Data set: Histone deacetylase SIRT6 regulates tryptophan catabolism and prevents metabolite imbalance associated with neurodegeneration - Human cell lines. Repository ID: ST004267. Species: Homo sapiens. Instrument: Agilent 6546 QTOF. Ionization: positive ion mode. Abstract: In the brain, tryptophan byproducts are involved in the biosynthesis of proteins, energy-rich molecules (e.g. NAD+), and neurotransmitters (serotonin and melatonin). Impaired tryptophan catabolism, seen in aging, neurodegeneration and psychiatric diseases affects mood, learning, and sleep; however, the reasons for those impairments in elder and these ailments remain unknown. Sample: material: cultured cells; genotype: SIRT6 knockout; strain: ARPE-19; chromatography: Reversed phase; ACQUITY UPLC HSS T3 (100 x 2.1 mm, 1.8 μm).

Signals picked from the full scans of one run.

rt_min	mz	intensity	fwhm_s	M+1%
12.85	402.357	6.2e4	6	25
12.85	815.920	2.3e4	124	98
12.85	257.114	1.7e4	14	-
12.90	328.356	3.1e4	8	30
12.90	877.955	1.8e4	81	-
12.90	869.954	1.7e4	80	-
12.92	337.234	1.0e5	6	23
12.92	360.310	6.9e4	6	26
12.92	332.279	4.6e4	6	23
12.92	198.185	4.0e4	5	-
12.92	579.971	2.0e4	75	-
12.94	184.985	1.4e5	157	8
12.94	197.153	4.0e4	5	-
12.96	332.330	1.3e5	8	29
12.96	91.008	5.3e4	145	-
12.96	869.452	3.2e4	80	-
12.96	111.521	2.1e4	130	-
12.98	816.920	2.0e4	128	-
12.98	316.283	1.8e4	10	-
12.98	293.208	1.8e4	11	-
13.02	227.164	5.7e4	5	-
13.02	360.216	3.4e4	6	-
13.02	337.140	1.9e4	6	-
13.04	186.981	5.9e4	138	13
13.04	270.315	5.3e4	11	20
13.04	372.346	2.8e4	5	-
13.06	878.457	1.7e4	73	-
13.08	227.200	1.2e5	5	-
13.08	244.227	6.0e4	5	-
13.15	337.234	9.0e4	5	23
13.15	360.309	2.2e4	6	-
13.15	332.278	2.1e4	6	-
13.19	525.953	1.8e4	76	75
13.21	170.096	9.8e4	5	18
13.21	337.104	2.3e4	4	-
13.25	326.377	9.0e4	6	31
13.31	399.357	2.6e4	5	-
13.33	167.070	4.5e4	6	-
13.33	249.182	2.5e4	8	-
13.35	209.153	4.6e4	5	-
